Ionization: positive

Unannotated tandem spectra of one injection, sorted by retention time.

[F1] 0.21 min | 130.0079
MZ | int [%]
120.0324 | 4
120.0238 | 26
113.9638 | 5
107.0009 | 9
106.9631 | 3
106.0040 | 4
102.0220 | 9
101.0251 | 3
97.0077 | 100
88.9526 | 12
87.0041 | 15
84.9598 | 3
84.0809 | 6
78.9972 | 11

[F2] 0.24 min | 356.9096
MZ | int [%]
320.8594 | 3
288.9216 | 25
220.9348 | 64
90.9767 | 100

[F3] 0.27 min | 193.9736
MZ | int [%]
189.0011 | 2
170.9591 | 2
151.9500 | 3
149.0595 | 3
135.0441 | 100
130.0167 | 5
129.0201 | 2
109.9587 | 8
108.9612 | 3
107.9600 | 9
107.0490 | 4
84.9601 | 2
80.9481 | 6
58.0656 | 29

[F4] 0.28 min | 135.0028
MZ | int [%]
128.0193 | 8
122.0193 | 51
120.9808 | 15
120.0237 | 37
113.0189 | 19
111.0232 | 27
102.9703 | 27
99.0033 | 7
97.0077 | 24
91.0540 | 4
84.9598 | 100
76.9282 | 6
74.9312 | 10
56.9653 | 9

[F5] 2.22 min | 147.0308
MZ | int [%]
142.0255 | 15
124.0149 | 100
123.9645 | 54
123.0227 | 10
122.0193 | 18
118.0653 | 10
106.9631 | 4
102.9706 | 4
97.0076 | 11
88.9526 | 23
86.9557 | 6
84.9598 | 15
83.0493 | 3
64.9276 | 7

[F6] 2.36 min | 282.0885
MZ | int [%]
282.0897 | 25
213.1136 | 8
207.0425 | 14
206.0391 | 100
205.0469 | 13
204.0439 | 7
159.0107 | 5
158.0069 | 48
157.0152 | 6
125.0908 | 13
124.0870 | 61
109.0478 | 7
108.0444 | 30
92.0494 | 15

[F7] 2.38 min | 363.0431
MZ | int [%]
363.0438 | 59
354.0623 | 10
353.0595 | 100
344.0538 | 7
335.0483 | 35
317.0360 | 8
278.0112 | 4
271.0869 | 3
226.0501 | 14
208.0396 | 27
198.0545 | 5
180.0443 | 5
84.9598 | 7

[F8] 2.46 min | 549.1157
MZ | int [%]
280.0936 | 7
279.0908 | 100
213.1132 | 3
204.0440 | 46
156.0115 | 16
124.0870 | 17
108.0445 | 5
92.0494 | 2

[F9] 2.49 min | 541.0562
MZ | int [%]
272.0341 | 4
271.0316 | 59
157.0150 | 3
156.0114 | 100
116.0277 | 4
108.0444 | 17
92.0495 | 9

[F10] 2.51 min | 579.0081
MZ | int [%]
579.0027 | 8
363.0100 | 20
345.0423 | 4
345.0002 | 100
326.9904 | 10
310.1069 | 50
308.9865 | 35
301.0712 | 17
290.0110 | 10
282.0751 | 8
272.0016 | 10
271.0315 | 4
238.0863 | 3
156.0116 | 11

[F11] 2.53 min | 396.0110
MZ | int [%]
372.9951 | 4
363.0109 | 27
346.0023 | 9
345.0004 | 100
326.9893 | 12
290.0107 | 7
272.0016 | 7
58.9955 | 4

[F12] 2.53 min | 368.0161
MZ | int [%]
363.0107 | 28
346.0046 | 5
345.0001 | 100
340.0038 | 3
326.9894 | 4
290.0120 | 5
272.0008 | 13
238.0466 | 2
232.0146 | 3

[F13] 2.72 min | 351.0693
MZ | int [%]
351.0695 | 100
287.1068 | 3
228.1240 | 1
206.0885 | 1
205.0848 | 38
174.0987 | 2
173.0948 | 44
90.9767 | 7

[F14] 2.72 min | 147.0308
MZ | int [%]
142.0257 | 16
124.0150 | 100
123.9645 | 84
123.0226 | 9
122.0192 | 19
118.0650 | 10
106.9633 | 3
105.9539 | 3
102.9705 | 4
97.0075 | 14
88.9526 | 18
86.9558 | 3
84.9599 | 26
64.9275 | 12

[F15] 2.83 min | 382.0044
MZ | int [%]
376.9998 | 27
359.9927 | 8
358.9890 | 100
340.9788 | 11
322.9679 | 4

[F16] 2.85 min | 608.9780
MZ | int [%]
378.9966 | 22
376.9983 | 22
360.9856 | 84
359.9913 | 21
358.9887 | 100
342.9756 | 7
340.9787 | 5
287.0157 | 6
285.0209 | 5
189.8217 | 5
189.8020 | 4
156.0114 | 27
96.8752 | 4
69.8861 | 4

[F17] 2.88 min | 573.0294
MZ | int [%]
523.7092 | 2
325.2929 | 2
302.9175 | 2
289.0128 | 2
288.0199 | 9
287.0174 | 38
286.0248 | 10
285.0205 | 13
158.0070 | 17
157.0141 | 14
156.0113 | 100
110.0598 | 2
108.0442 | 22
92.0495 | 4

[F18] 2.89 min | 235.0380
MZ | int [%]
235.0385 | 100
230.9568 | 5
228.9612 | 5
212.9435 | 4
210.9504 | 7
206.9759 | 3
205.0401 | 68
200.0696 | 17
99.9871 | 9
86.0965 | 3
84.9598 | 14
58.9609 | 8
53.0622 | 3

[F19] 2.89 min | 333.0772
MZ | int [%]
289.0143 | 3
288.0195 | 16
287.0171 | 60
158.0069 | 18
157.0152 | 13
156.0114 | 100
149.0599 | 4
132.0138 | 3
108.0443 | 24
92.0494 | 9

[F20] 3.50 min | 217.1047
MZ | int [%]
217.1048 | 100
198.1836 | 4
194.9823 | 6
194.9440 | 7
176.9721 | 24
157.0266 | 17
128.9517 | 4
80.9481 | 8

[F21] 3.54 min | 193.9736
MZ | int [%]
135.0440 | 100
107.0490 | 3
58.0656 | 33

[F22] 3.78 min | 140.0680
MZ | int [%]
140.0682 | 100
116.9722 | 4
116.9651 | 8
116.0020 | 2
114.0889 | 6
100.0244 | 1
97.9914 | 3
97.0647 | 2
97.0286 | 1
95.0855 | 2
75.1000 | 1
74.0967 | 56
56.9653 | 47

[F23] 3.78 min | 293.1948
MZ | int [%]
249.1279 | 4
229.1002 | 3
105.0700 | 2
101.0597 | 100
95.0436 | 2
91.0540 | 3
84.0809 | 15
59.0495 | 2
58.0655 | 4
53.9209 | 2

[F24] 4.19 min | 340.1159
MZ | int [%]
340.1155 | 100
296.1250 | 64
222.9417 | 5
80.9480 | 23

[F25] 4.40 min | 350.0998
MZ | int [%]
350.1000 | 100
319.2810 | 1
300.9149 | 1
296.0975 | 1
282.9040 | 3
257.1901 | 1
232.0549 | 1
90.9767 | 10

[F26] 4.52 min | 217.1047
MZ | int [%]
217.1048 | 100
199.9968 | 4
194.1181 | 4
176.9715 | 16
157.0259 | 5
128.9506 | 4
80.9478 | 14

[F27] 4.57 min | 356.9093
MZ | int [%]
288.9214 | 20
220.9346 | 61
205.8953 | 5
101.0494 | 6
90.9766 | 100
77.0610 | 5

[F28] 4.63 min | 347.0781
MZ | int [%]
347.0785 | 100
274.0708 | 64
256.0615 | 21
211.2670 | 5
122.9070 | 6
90.9767 | 21
80.9480 | 43

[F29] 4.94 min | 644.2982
MZ | int [%]
308.7054 | 2
301.1252 | 3
300.1227 | 49
300.0927 | 3
296.0612 | 2
287.1077 | 3
286.1355 | 3
286.1069 | 52
269.0991 | 3
268.0964 | 100
201.9655 | 2
156.0645 | 2
138.0625 | 2

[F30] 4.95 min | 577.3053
MZ | int [%]
377.7250 | 2
279.1937 | 12
278.1898 | 100
233.1328 | 17
191.0861 | 2
117.0700 | 3
105.0699 | 4
91.0542 | 4
84.0809 | 3

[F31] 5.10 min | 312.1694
MZ | int [%]
288.9274 | 27
284.0918 | 45
267.1127 | 100
266.9109 | 66
266.0816 | 29
260.9319 | 11
248.9000 | 99
238.9167 | 15
220.9061 | 16
210.9217 | 30
192.9104 | 62
174.9004 | 16
144.0635 | 9
84.9598 | 34

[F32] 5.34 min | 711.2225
MZ | int [%]
417.1048 | 3
416.1015 | 31
399.0943 | 9
398.0912 | 100
388.0702 | 2
370.0598 | 5
360.0756 | 2
346.0961 | 2
334.0959 | 5
328.0849 | 2
316.0853 | 17
298.0739 | 2

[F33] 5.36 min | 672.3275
MZ | int [%]
315.1412 | 4
314.1379 | 46
287.1102 | 5
286.1068 | 56
269.0996 | 8
268.0964 | 100

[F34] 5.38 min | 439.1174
MZ | int [%]
417.1043 | 4
416.1017 | 33
399.0945 | 12
398.0912 | 100
388.0718 | 3
370.0595 | 8
360.0754 | 3
346.0960 | 4
334.0959 | 13
328.0854 | 4
317.0888 | 3
316.0853 | 33
298.0742 | 4

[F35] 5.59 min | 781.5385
MZ | int [%]
758.0059 | 2
703.7820 | 2
604.0215 | 2
442.0540 | 2
212.8893 | 2
184.0734 | 100
146.9819 | 20
124.9996 | 7
86.0965 | 22
84.0445 | 2
72.0811 | 3
70.0654 | 4

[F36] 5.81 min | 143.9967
MZ | int [%]
122.0192 | 5
121.9661 | 21
102.9702 | 3
97.0284 | 3
88.0232 | 64
84.9598 | 12
79.0180 | 100
70.0128 | 11
62.9294 | 3
56.9652 | 10

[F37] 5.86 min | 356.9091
MZ | int [%]
307.1272 | 3
288.9222 | 20
220.9346 | 68
217.1159 | 3
166.9443 | 3
136.1457 | 3
90.9766 | 100
71.0677 | 3
61.9651 | 3

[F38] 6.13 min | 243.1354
MZ | int [%]
243.1358 | 100
197.0128 | 13
131.9740 | 16
85.1013 | 9
64.0566 | 12
57.0703 | 11
54.0713 | 8

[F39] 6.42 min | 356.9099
MZ | int [%]
335.8612 | 3
288.9211 | 26
249.0655 | 2
220.9346 | 55
158.9646 | 4
116.1128 | 2
90.9766 | 100

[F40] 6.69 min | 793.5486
MZ | int [%]
645.8167 | 3
542.4891 | 5
477.6565 | 2
430.0258 | 2
292.9946 | 3
227.1904 | 2
185.0766 | 4
184.0733 | 100
146.9820 | 19
86.0965 | 32
60.0814 | 3

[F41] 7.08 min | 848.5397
MZ | int [%]
780.5456 | 12
721.4747 | 3
672.6190 | 3
597.4835 | 14
575.5001 | 8
184.0735 | 35
146.9818 | 100
95.0855 | 5
86.0964 | 42
81.0701 | 5
71.0858 | 4
69.0704 | 2
67.0544 | 4
57.0703 | 3

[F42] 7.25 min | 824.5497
MZ | int [%]
619.1991 | 4
478.3299 | 6
185.0766 | 5
184.0734 | 100
162.9561 | 15
146.9818 | 26
124.9998 | 16
104.1070 | 5
86.0964 | 64
85.1016 | 4
71.0862 | 4
71.0732 | 4
52.0671 | 3

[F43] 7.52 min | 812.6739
MZ | int [%]
186.0776 | 3
185.0768 | 10
184.0733 | 100
124.9997 | 5
86.0964 | 11
60.0811 | 2

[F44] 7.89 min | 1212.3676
MZ | int [%]
809.0616 | 3
689.4693 | 3
185.0770 | 3
184.0732 | 100
146.9817 | 91
125.0001 | 5
95.0854 | 5
87.0999 | 4
86.0964 | 62
83.0861 | 3
81.0704 | 3
71.0856 | 3
67.0546 | 3
57.0702 | 4

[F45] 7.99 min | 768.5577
MZ | int [%]
627.5352 | 4
341.3038 | 4
185.0765 | 5
184.0733 | 100
146.9816 | 18
124.9999 | 5
97.1012 | 3
95.0856 | 5
86.0964 | 20
81.0699 | 3
71.0859 | 4
69.0701 | 4
67.0546 | 4
57.0704 | 5

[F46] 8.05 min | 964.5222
MZ | int [%]
828.5473 | 5
770.4558 | 5
769.4735 | 5
645.4824 | 22
464.2260 | 4
365.7562 | 3
315.2818 | 4
253.1136 | 4
184.0726 | 5
146.9817 | 100
86.0964 | 73
67.8845 | 3

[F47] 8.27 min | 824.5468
MZ | int [%]
185.0763 | 3
184.0733 | 100
162.9561 | 4
146.9816 | 17
124.9999 | 6
86.0965 | 31
71.0733 | 2

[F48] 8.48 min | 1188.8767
MZ | int [%]
1057.2178 | 3
930.9450 | 2
185.0768 | 3
184.0733 | 100
146.9818 | 70
125.0001 | 2
95.0855 | 3
87.0997 | 2
86.0965 | 39
81.0701 | 3
71.0730 | 2
67.0545 | 2
57.0704 | 3

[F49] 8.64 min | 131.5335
MZ | int [%]
117.9595 | 5
116.9721 | 5
115.9640 | 26
113.9636 | 3
111.0202 | 4
106.0147 | 4
100.0141 | 4
98.0071 | 14
97.0095 | 68
89.0019 | 19
88.0042 | 100
87.0041 | 9
86.0965 | 2
78.9988 | 3

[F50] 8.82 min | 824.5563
MZ | int [%]
185.0766 | 6
184.0733 | 100
162.9554 | 7
146.9818 | 17
124.9996 | 5
95.0854 | 3
86.0965 | 30

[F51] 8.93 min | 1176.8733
MZ | int [%]
185.0764 | 5
184.0733 | 100
146.9818 | 26
124.9999 | 4
86.0965 | 23

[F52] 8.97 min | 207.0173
MZ | int [%]
184.0013 | 17
166.0974 | 11
165.9910 | 7
165.1136 | 35
156.9907 | 8
148.0869 | 13
133.9745 | 43
124.0865 | 9
115.9640 | 100
83.0606 | 3

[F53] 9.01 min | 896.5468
MZ | int [%]
685.7932 | 8
206.0263 | 7
184.0737 | 13
146.9818 | 100
104.0261 | 7
86.0964 | 50
63.9292 | 5

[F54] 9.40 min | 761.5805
MZ | int [%]
186.0777 | 12
185.0769 | 22
184.0733 | 100
124.9998 | 5
87.0996 | 2
86.0965 | 11
60.0812 | 2

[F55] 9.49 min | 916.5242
MZ | int [%]
780.5473 | 11
688.7269 | 2
598.4940 | 3
597.4846 | 8
146.9818 | 100
123.1167 | 2
109.1014 | 3
95.0853 | 4
86.0965 | 42
83.0857 | 3
81.0701 | 4
67.0546 | 4
65.0754 | 2
57.0704 | 3
